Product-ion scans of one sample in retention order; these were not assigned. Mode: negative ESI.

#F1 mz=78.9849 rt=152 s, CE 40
- small [up to 20%]: 78.985
- large [over 20%]: 63.961

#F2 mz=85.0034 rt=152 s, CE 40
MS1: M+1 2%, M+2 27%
- small [up to 20%]: 57.992
- large [over 20%]: 85.003

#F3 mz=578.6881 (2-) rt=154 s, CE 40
- small [up to 20%]: 84.045 113.034 125.034 145.060 167.044 215.128 305.479 456.650 505.647 529.692 560.230 560.674 914.309 1060.397
- large [over 20%]: 96.008 96.969 127.050 128.034 225.051 520.692 569.681 578.688

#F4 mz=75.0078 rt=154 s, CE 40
- small [up to 20%]: 66.029 72.992
- large [over 20%]: 75.008

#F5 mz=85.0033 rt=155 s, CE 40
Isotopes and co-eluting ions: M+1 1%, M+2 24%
- small [up to 20%]: 57.992
- large [over 20%]: 85.003

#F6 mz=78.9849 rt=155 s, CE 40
- small [up to 20%]: 78.985
- large [over 20%]: 63.961

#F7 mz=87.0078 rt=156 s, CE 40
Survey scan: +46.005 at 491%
- large [over 20%]: 71.535 76.216

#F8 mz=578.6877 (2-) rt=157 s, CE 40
- small [up to 20%]: 84.044 113.035 125.035 145.061 167.046 184.072 225.050 305.496 456.651 505.652 512.171 529.699 560.672 1060.415 1078.406
- large [over 20%]: 96.008 96.969 127.050 128.034 520.693 569.682 578.687

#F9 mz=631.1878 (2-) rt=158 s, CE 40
- small [up to 20%]: 96.008 113.035 125.035 153.066 197.054 215.621 215.669 223.110 224.067 238.082 305.494 533.205 560.184 573.196 613.255 1067.400 1085.463 1183.409
- large [over 20%]: 96.969 127.050 128.034 582.198

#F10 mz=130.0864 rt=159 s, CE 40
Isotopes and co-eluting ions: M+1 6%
- small [up to 20%]: 88.039
- large [over 20%]: 130.086

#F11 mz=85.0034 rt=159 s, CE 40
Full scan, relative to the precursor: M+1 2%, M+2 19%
- small [up to 20%]: 57.992
- large [over 20%]: 85.003

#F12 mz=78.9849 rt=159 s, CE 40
- small [up to 20%]: 78.985
- large [over 20%]: 63.961

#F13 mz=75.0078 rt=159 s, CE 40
- small [up to 20%]: 72.992
- large [over 20%]: 75.008

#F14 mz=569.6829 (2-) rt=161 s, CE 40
- small [up to 20%]: 84.045 125.034 127.050 145.060 153.066 167.045 184.072 214.774 225.052 305.463 496.641 511.694 520.692 560.676 896.313 1042.372 1060.423
- large [over 20%]: 78.958 96.008 96.969 128.034 569.681

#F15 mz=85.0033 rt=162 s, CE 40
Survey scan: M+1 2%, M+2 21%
- small [up to 20%]: 57.992
- large [over 20%]: 85.003

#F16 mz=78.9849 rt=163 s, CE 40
- small [up to 20%]: 78.985
- large [over 20%]: 63.961

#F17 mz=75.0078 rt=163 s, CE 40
- small [up to 20%]: 72.992
- large [over 20%]: 75.008

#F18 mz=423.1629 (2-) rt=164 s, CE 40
- small [up to 20%]: 71.013 88.039 109.039 115.003 138.055 145.061 180.105 214.760 222.125 223.110 261.126 333.145 368.195 392.146 502.212
- large [over 20%]: 127.050 128.034 184.072 246.108 305.515 414.154 423.161

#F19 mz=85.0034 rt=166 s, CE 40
- small [up to 20%]: 57.992
- large [over 20%]: 85.003

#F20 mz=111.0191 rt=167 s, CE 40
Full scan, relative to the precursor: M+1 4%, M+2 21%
- small [up to 20%]: 64.969
- large [over 20%]: 67.018 95.934 111.021

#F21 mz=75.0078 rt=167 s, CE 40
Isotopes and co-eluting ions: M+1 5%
- small [up to 20%]: 72.992
- large [over 20%]: 75.008

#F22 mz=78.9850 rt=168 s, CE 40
- small [up to 20%]: 78.985
- large [over 20%]: 63.961

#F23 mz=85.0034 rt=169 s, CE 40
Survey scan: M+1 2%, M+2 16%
- small [up to 20%]: 57.992
- large [over 20%]: 85.003

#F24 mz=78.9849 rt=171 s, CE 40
- small [up to 20%]: 78.985
- large [over 20%]: 63.961

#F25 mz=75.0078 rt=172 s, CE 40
- small [up to 20%]: 72.992
- large [over 20%]: 75.008

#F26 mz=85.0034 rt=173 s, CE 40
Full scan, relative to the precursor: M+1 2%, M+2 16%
- small [up to 20%]: 57.992
- large [over 20%]: 85.003

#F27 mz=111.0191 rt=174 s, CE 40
- small [up to 20%]: 64.969
- large [over 20%]: 67.018 95.933 111.021

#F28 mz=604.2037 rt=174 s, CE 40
- small [up to 20%]: 82.029 127.050 128.034 130.086 166.060 184.072 197.129 202.082 207.040 246.109 339.118 506.234
- large [over 20%]: 96.959 241.118 586.234

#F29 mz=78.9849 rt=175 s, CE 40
- small [up to 20%]: 78.985
- large [over 20%]: 63.961

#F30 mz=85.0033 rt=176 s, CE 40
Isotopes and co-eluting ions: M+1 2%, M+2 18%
- small [up to 20%]: 57.992
- large [over 20%]: 85.003

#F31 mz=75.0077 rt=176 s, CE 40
- small [up to 20%]: 72.992
- large [over 20%]: 75.008

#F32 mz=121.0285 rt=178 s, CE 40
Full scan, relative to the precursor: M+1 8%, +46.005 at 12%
- small [up to 20%]: 92.026
- large [over 20%]: 121.028

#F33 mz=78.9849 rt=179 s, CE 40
- small [up to 20%]: 78.985
- large [over 20%]: 63.961

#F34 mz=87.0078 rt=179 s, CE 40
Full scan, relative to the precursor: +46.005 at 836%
- large [over 20%]: 71.962 84.163

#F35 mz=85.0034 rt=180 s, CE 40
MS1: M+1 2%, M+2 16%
- small [up to 20%]: 57.992
- large [over 20%]: 85.003

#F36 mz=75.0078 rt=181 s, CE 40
- small [up to 20%]: 72.992
- large [over 20%]: 75.008

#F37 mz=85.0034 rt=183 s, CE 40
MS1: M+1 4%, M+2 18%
- small [up to 20%]: 57.992
- large [over 20%]: 85.003

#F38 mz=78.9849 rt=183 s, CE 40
- small [up to 20%]: 78.985
- large [over 20%]: 63.961

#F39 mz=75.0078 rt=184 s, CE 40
- small [up to 20%]: 66.972 72.992
- large [over 20%]: 75.008

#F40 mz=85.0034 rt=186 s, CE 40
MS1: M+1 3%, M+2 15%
- small [up to 20%]: 57.992
- large [over 20%]: 85.003

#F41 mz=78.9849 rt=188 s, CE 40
- small [up to 20%]: 78.985
- large [over 20%]: 63.961

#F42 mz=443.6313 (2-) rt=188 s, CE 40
- small [up to 20%]: 82.029 84.044 86.024 87.008 109.039 116.071 124.076 142.086 227.101 305.524 443.629
- large [over 20%]: 78.958 96.968 127.050 128.034 145.061 168.066 194.092 212.103 238.083 256.093 425.167

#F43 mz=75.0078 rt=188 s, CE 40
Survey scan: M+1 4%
- small [up to 20%]: 72.992
- large [over 20%]: 75.008

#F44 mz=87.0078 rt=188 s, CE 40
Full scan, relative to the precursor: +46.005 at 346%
- large [over 20%]: 59.012 82.812

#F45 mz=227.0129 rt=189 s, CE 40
- small [up to 20%]: 56.979 57.975 84.045 95.024 102.001 112.039 116.071 126.043 127.086 155.083 155.118 183.027 227.012
- large [over 20%]: 82.029 126.001 183.113

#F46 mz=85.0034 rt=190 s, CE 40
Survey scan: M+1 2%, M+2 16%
- small [up to 20%]: 57.992 68.000 69.034
- large [over 20%]: 85.003

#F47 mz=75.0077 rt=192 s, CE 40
- small [up to 20%]: 61.889 72.992
- large [over 20%]: 75.008

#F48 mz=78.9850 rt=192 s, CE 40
- small [up to 20%]: 78.985
- large [over 20%]: 63.961

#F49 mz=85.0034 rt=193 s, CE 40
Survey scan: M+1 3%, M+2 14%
- small [up to 20%]: 57.992
- large [over 20%]: 85.003

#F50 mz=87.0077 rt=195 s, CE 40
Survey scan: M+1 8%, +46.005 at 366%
- large [over 20%]: 59.012 71.390 83.530

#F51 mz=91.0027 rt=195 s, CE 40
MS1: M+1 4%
- large [over 20%]: 91.029

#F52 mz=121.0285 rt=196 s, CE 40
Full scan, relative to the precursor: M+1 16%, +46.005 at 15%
- small [up to 20%]: 93.033
- large [over 20%]: 121.028

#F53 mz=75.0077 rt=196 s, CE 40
- small [up to 20%]: 72.992
- large [over 20%]: 75.008

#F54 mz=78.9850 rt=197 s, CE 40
- small [up to 20%]: 78.985
- large [over 20%]: 63.961

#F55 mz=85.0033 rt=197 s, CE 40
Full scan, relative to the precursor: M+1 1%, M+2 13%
- small [up to 20%]: 57.992
- large [over 20%]: 85.003

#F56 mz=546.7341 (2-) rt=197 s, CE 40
- small [up to 20%]: 82.029 96.008 116.070 128.034 129.102 130.086 169.098 169.134 194.093 214.127 227.139 237.098 238.082 255.108 383.228 418.182 456.252 537.727
- large [over 20%]: 127.050 213.124 384.232 546.732

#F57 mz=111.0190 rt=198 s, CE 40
- small [up to 20%]: 67.018
- large [over 20%]: 95.933 111.020

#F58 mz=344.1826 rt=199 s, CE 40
- small [up to 20%]: 108.019 109.016 115.087 116.071 129.103 130.086 166.087 210.074 326.173
- large [over 20%]: 133.014 150.041

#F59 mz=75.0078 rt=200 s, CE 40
- small [up to 20%]: 72.992
- large [over 20%]: 75.008

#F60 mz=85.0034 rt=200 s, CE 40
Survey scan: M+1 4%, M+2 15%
- small [up to 20%]: 57.992
- large [over 20%]: 85.003

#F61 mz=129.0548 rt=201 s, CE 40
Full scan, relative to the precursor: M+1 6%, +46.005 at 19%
- large [over 20%]: 85.028 129.055

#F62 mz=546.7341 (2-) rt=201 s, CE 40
- small [up to 20%]: 82.029 96.008 116.071 169.134 183.115 184.114 227.097 227.150 228.107 238.083 324.115 325.121 383.230 537.727
- large [over 20%]: 127.050 128.034 213.124 214.128 384.232 456.253 528.229 546.733

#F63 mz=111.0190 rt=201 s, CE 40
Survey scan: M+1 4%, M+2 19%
- small [up to 20%]: 67.018
- large [over 20%]: 95.933 111.020
